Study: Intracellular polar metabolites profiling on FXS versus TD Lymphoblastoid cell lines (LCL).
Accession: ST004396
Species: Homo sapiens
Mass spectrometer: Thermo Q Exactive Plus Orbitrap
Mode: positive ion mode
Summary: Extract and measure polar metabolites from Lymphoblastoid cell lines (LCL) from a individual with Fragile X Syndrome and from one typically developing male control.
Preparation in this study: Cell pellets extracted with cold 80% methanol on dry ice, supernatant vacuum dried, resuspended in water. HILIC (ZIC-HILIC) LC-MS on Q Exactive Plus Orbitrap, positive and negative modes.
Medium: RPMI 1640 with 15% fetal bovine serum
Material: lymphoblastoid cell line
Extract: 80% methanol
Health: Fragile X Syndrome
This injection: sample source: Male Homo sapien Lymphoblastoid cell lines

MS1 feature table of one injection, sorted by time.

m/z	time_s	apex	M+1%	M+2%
226.936	377	4.0e4	-	-
250.891	377	2.5e4	-	-
147.055	377	2.5e4	-	-
148.097	379	3.1e5	-	-
178.107	379	1.6e5	-	-
134.081	379	1.3e5	-	-
132.077	379	7.8e4	-	-
296.051	379	3.6e4	-	-
97.065	379	2.5e4	-	-
129.102	380	3.3e5	-	-
127.050	380	1.5e5	-	-
122.006	380	7.3e4	-	-
257.153	380	7.3e4	-	-
137.984	380	3.7e4	-	-
159.100	380	3.1e4	-	-
150.091	382	4.7e4	-	-
275.091	382	4.1e4	-	-
235.169	382	3.5e4	-	-
170.096	382	3.4e4	-	-
121.101	382	3.0e4	-	-
116.118	382	2.4e4	-	-
188.054	383	1.8e5	-	-
221.074	383	8.2e4	-	-
122.071	383	7.3e4	-	-
257.074	383	4.8e4	-	-
204.028	383	4.0e4	-	-
126.103	383	3.9e4	-	-
78.956	383	3.8e4	-	-
185.111	383	2.9e4	-	-
156.077	383	2.7e4	-	-
190.159	383	2.6e4	-	-
215.154	385	2.8e5	-	-
144.927	385	1.5e5	-	-
217.105	385	1.0e5	-	-
162.112	385	9.3e4	-	-
220.040	385	8.7e4	-	-
105.104	385	8.6e4	-	-
146.165	385	8.5e4	-	-
212.084	385	6.2e4	-	-
305.157	385	5.9e4	-	-
168.138	385	5.7e4	-	-
126.128	385	5.0e4	-	-
160.901	385	4.7e4	-	-
166.975	385	4.3e4	-	-
134.096	385	4.1e4	-	-
148.112	385	4.0e4	-	-
273.167	385	3.8e4	-	-
222.189	385	3.8e4	-	-
240.109	385	3.8e4	-	-
215.094	385	3.7e4	-	-
256.059	385	3.6e4	-	-
135.117	385	3.2e4	-	-
156.158	385	2.9e4	-	-
186.076	385	2.8e4	-	-
158.118	386	1.2e5	-	-
217.118	386	7.9e4	-	-
160.133	386	6.0e4	-	-
212.106	386	5.9e4	-	-
212.033	386	5.1e4	-	-
202.043	386	3.7e4	-	-
392.287	386	3.5e4	-	-
162.050	386	3.3e4	-	-
263.135	386	3.0e4	-	-
162.009	386	2.8e4	-	-
250.201	387	3.4e5	-	-
180.044	387	6.5e4	-	-
168.946	387	5.6e4	-	-
151.087	387	3.1e4	-	-
89.060	387	2.3e4	-	-
146.092	389	3.9e4	-	-
512.415	389	3.5e4	-	-
377.229	389	2.3e4	-	-
70.066	390	3.8e5	-	-
284.098	390	7.7e4	-	-
160.108	390	5.8e4	-	-
128.082	390	4.9e4	-	-
176.143	390	4.6e4	-	-
103.087	390	4.5e4	-	-
131.082	390	2.9e4	-	-
184.133	390	2.4e4	-	-
194.102	392	1.2e5	-	-
219.059	392	9.7e4	-	-
171.096	392	6.4e4	-	-
82.066	392	6.4e4	-	-
143.082	392	6.3e4	-	-
218.025	392	5.3e4	-	-
151.035	392	5.1e4	-	-
161.132	392	4.0e4	-	-
452.393	392	3.3e4	-	-
116.053	393	2.3e5	-	-
97.040	393	5.5e4	-	-
378.132	395	2.7e5	-	-
156.102	395	1.3e5	-	-
200.027	395	1.2e5	-	-
306.080	395	7.8e4	-	-
116.030	396	3.9e5	-	-
371.122	396	1.3e5	-	-
170.118	396	1.0e5	-	-
297.079	398	2.6e5	-	-
116.682	398	2.1e5	-	-
294.129	398	1.3e5	-	-
251.054	398	1.2e5	-	-
252.048	398	1.2e5	-	-
71.063	398	1.2e5	-	-
80.050	398	8.9e4	-	-
219.174	398	8.9e4	-	-
461.138	398	7.5e4	-	-
390.148	399	2.8e5	-	-
138.053	399	2.5e5	-	-
268.211	399	2.3e5	-	-
115.465	399	2.3e5	-	-
203.175	399	1.8e5	-	-
98.060	399	1.8e5	-	-
412.130	399	1.1e5	-	-
182.190	399	9.1e4	-	-
107.049	399	9.1e4	-	-
116.376	399	8.3e4	-	-
101.071	399	7.0e4	-	-
192.138	399	6.7e4	-	-
115.466	400	2.5e5	-	-
203.139	400	2.4e5	-	-
283.132	400	1.9e5	-	-
220.093	400	1.5e5	-	-
310.107	400	1.3e5	-	-
365.105	400	1.2e5	-	-
384.144	400	9.7e4	-	-
219.019	400	8.8e4	-	-
309.035	400	7.0e4	-	-
261.120	400	6.3e4	-	-
188.176	402	3.4e5	-	-
158.092	402	1.6e5	-	-
115.767	402	8.0e4	-	-
271.143	402	7.1e4	-	-
464.191	402	5.5e4	-	-
231.134	403	1.2e5	-	-
244.085	403	8.9e4	-	-
136.076	405	3.4e5	-	-
445.164	405	2.9e5	26	-
116.088	405	2.6e5	-	-
189.123	405	1.5e5	-	-
154.134	405	7.9e4	-	-
180.044	405	6.8e4	-	-
241.154	406	2.2e5	-	-
160.097	406	1.9e5	-	-
115.123	406	1.5e5	-	-
116.094	406	1.2e5	-	-
96.081	406	7.3e4	-	-
198.124	406	6.7e4	-	-
400.244	406	6.4e4	-	-
103.076	406	6.3e4	-	-
253.180	406	5.9e4	-	-
165.055	408	3.6e5	-	-
206.102	408	1.6e5	-	-
226.045	408	1.4e5	-	-
222.112	408	9.8e4	-	-
91.055	408	8.9e4	-	-
98.072	408	8.4e4	-	-
101.116	408	8.1e4	-	-
227.175	408	6.7e4	-	-
468.389	408	3.7e4	-	-
90.089	409	2.1e5	-	-
90.095	409	2.1e5	-	-
123.044	409	1.1e5	-	-
151.035	409	6.8e4	-	-
190.050	409	3.7e4	-	-
91.089	410	1.3e5	-	-
133.061	410	7.9e4	-	-
143.081	410	7.6e4	-	-
416.373	410	7.5e4	-	-
224.128	410	7.0e4	-	-
91.098	410	6.7e4	-	-
90.086	410	4.6e4	-	-
208.170	412	7.7e4	-	-
261.109	412	6.6e4	-	-
186.112	412	6.4e4	-	-
218.025	412	5.8e4	-	-
100.040	412	5.6e4	-	-
153.138	412	5.2e4	-	-
115.050	412	5.1e4	-	-
209.138	412	4.8e4	-	-
192.138	412	4.7e4	-	-
106.065	412	4.1e4	-	-
254.211	412	4.0e4	-	-
154.086	412	3.9e4	-	-
146.081	413	2.7e5	-	-
168.946	413	6.1e4	-	-
90.084	413	5.4e4	-	-
206.147	413	4.8e4	-	-
174.112	413	3.9e4	-	-
261.221	413	3.6e4	-	-
142.159	413	3.4e4	-	-
172.120	413	3.3e4	-	-
187.144	413	3.3e4	-	-
90.097	413	3.2e4	-	-
204.138	413	3.0e4	-	-
104.104	415	7.3e4	-	-
188.005	415	3.7e4	-	-
159.100	415	2.9e4	-	-
229.154	416	2.0e5	-	-
186.944	416	7.4e4	-	-
103.955	416	6.9e4	-	-
105.074	416	6.4e4	-	-
228.196	416	4.5e4	-	-
275.091	416	3.7e4	-	-
297.242	416	3.6e4	-	-
202.107	416	3.5e4	-	-
87.056	416	3.0e4	-	-
274.057	416	3.0e4	-	-
153.091	416	2.8e4	-	-
89.060	416	2.7e4	-	-
138.128	416	2.4e4	-	-
216.975	418	9.0e4	-	-
97.992	418	7.8e4	-	-
343.234	418	7.7e4	-	-
163.033	418	4.9e4	-	-
83.086	418	4.8e4	-	-
526.431	418	4.6e4	-	-
161.092	418	3.9e4	-	-
333.168	419	1.8e5	-	-
350.101	419	1.1e5	-	-
436.342	419	4.5e4	-	-
234.918	419	4.1e4	-	-
339.264	419	3.9e4	-	-
164.092	419	3.5e4	-	-
126.128	419	3.4e4	-	-
115.095	419	3.2e4	-	-
290.268	419	2.9e4	-	-
162.134	421	1.3e5	-	-
120.972	421	7.0e4	-	-
237.164	421	6.5e4	-	-
171.138	421	4.2e4	-	-
392.287	421	3.4e4	-	-
105.044	421	3.2e4	-	-
168.102	421	3.1e4	-	-
512.415	421	2.8e4	-	-
224.164	421	2.7e4	-	-
139.018	422	3.0e5	-	-
166.064	422	1.0e5	-	-
160.901	422	4.5e4	-	-
438.378	422	4.4e4	-	-
125.082	422	4.3e4	-	-
196.126	422	4.1e4	-	-
119.126	422	4.1e4	-	-
198.017	422	3.7e4	-	-
137.984	422	3.4e4	-	-
212.164	422	3.4e4	-	-
405.199	422	3.2e4	-	-
116.143	422	2.8e4	-	-
203.223	424	3.7e5	13	-
161.114	424	4.7e4	-	-
139.087	424	4.7e4	-	-
570.457	424	4.5e4	-	-
178.035	424	4.1e4	-	-
226.936	424	4.0e4	-	-
155.118	424	3.8e4	-	-
167.118	424	3.8e4	-	-
103.131	424	3.6e4	-	-
141.066	424	3.6e4	-	-
300.201	424	3.4e4	-	-
163.109	425	2.2e5	-	-
141.051	425	1.2e5	-	-
165.068	425	9.0e4	-	-
103.039	425	5.8e4	-	-
211.144	425	5.6e4	-	-
201.160	425	3.3e4	-	-
230.175	425	3.2e4	-	-
318.191	425	2.3e4	-	-
162.091	426	1.4e5	-	-
163.112	426	1.0e5	-	-
89.108	426	7.6e4	-	-
158.986	426	7.2e4	-	-
842.997	426	5.8e4	-	-
109.101	426	5.5e4	-	-
172.097	426	5.5e4	-	-
161.111	426	3.5e4	-	-
141.091	426	3.3e4	-	-
173.129	426	3.1e4	-	-
162.088	426	3.0e4	-	-
377.228	426	2.7e4	-	-
97.065	426	2.5e4	-	-
133.076	426	2.4e4	-	-
173.092	428	2.2e5	-	-
244.129	428	4.5e4	-	-
175.148	428	4.0e4	-	-
112.112	428	4.0e4	-	-
386.099	428	4.0e4	-	-
134.118	428	3.5e4	-	-
214.126	428	3.5e4	-	-
140.070	428	3.2e4	-	-
198.089	429	3.4e5	-	-
181.008	429	1.8e5	-	-
364.117	429	1.3e5	-	-
197.089	429	9.5e4	-	-
277.089	429	5.7e4	-	-
810.132	429	5.5e4	-	-
246.242	429	4.0e4	-	-
203.052	429	3.6e4	-	-
184.133	429	2.8e4	-	-
88.087	429	2.3e4	-	-
385.128	431	1.4e5	-	-
165.051	431	5.8e4	-	-
197.165	431	5.2e4	-	-
174.149	431	2.9e4	-	-
216.158	431	2.3e4	-	-
213.123	432	2.5e5	-	-
428.275	432	7.4e4	-	-
217.105	432	5.4e4	-	-
122.097	432	3.7e4	-	-
402.144	432	3.5e4	-	-
106.065	432	3.3e4	-	-
142.050	432	3.0e4	-	-
540.447	432	2.9e4	-	-
187.144	432	2.4e4	-	-
183.160	434	6.9e4	-	-
186.160	434	5.3e4	-	-
188.035	434	4.2e4	-	-
358.233	434	3.4e4	-	-
176.143	434	3.3e4	-	-
261.131	434	3.2e4	-	-
206.025	434	3.1e4	-	-
284.197	435	1.9e5	13	-
147.022	435	6.0e4	-	-
180.138	435	6.0e4	-	-
231.120	435	4.9e4	-	-
339.264	435	2.8e4	-	-
228.196	435	2.6e4	-	-
228.123	435	2.6e4	-	-
151.131	435	2.3e4	-	-
140.071	435	2.2e4	-	-
87.056	435	2.1e4	-	-
257.153	437	1.0e5	-	-
226.647	437	6.2e4	-	-
105.104	437	5.3e4	-	-
121.105	437	4.2e4	-	-
120.081	437	3.7e4	-	-
149.027	437	3.4e4	-	-
141.102	437	3.4e4	-	-
200.143	437	3.3e4	-	-
134.096	437	2.8e4	-	-
202.144	437	2.6e4	-	-
122.060	437	2.6e4	-	-
190.159	437	1.9e4	-	-
168.069	438	2.2e5	-	-
204.087	438	1.9e5	-	-
425.169	438	5.9e4	-	-
190.050	438	3.5e4	-	-
352.117	438	3.3e4	-	-
140.143	438	3.1e4	-	-
279.101	438	2.4e4	-	-
344.091	439	2.5e5	16	-
122.081	439	2.5e5	-	-
269.039	439	2.1e5	-	-
380.112	439	1.6e5	-	-
243.184	439	1.3e5	-	-
291.021	439	1.0e5	-	-
225.173	439	6.6e4	-	-
98.985	439	5.3e4	-	-
292.035	439	4.6e4	-	-
313.175	439	4.2e4	-	-
402.094	439	4.0e4	-	-
212.149	439	2.8e4	-	-
284.294	439	2.7e4	-	-
106.053	439	2.7e4	-	-
183.102	439	2.6e4	-	-
113.060	439	2.4e4	-	-
226.122	439	2.4e4	-	-
215.983	439	2.2e4	-	-
255.101	441	8.7e4	-	-
203.102	441	6.7e4	-	-
259.092	441	5.3e4	-	-
292.115	441	5.2e4	-	-
173.021	441	4.1e4	-	-
186.076	441	4.0e4	-	-
96.922	441	3.7e4	-	-
261.221	441	2.6e4	-	-
105.111	442	3.3e5	-	-
168.077	442	1.7e5	-	-
180.087	442	8.3e4	-	-
240.142	442	4.4e4	-	-
148.076	442	4.1e4	-	-
235.092	442	4.0e4	-	-
388.181	442	3.7e4	-	-
241.032	442	3.4e4	-	-
289.049	444	1.8e5	-	-
149.128	444	1.5e5	-	-
213.094	444	1.1e5	-	-
82.945	444	5.8e4	-	-
332.118	444	3.7e4	-	-
254.069	444	3.1e4	-	-
377.229	444	2.2e4	-	-
88.087	444	2.1e4	-	-
383.217	445	4.0e4	-	-
206.102	445	3.3e4	-	-
153.091	445	2.5e4	-	-
198.112	445	2.3e4	-	-
262.128	447	8.3e4	-	-
220.064	447	6.0e4	-	-
287.060	447	5.1e4	-	-
212.065	447	3.8e4	-	-
155.107	447	2.6e4	-	-
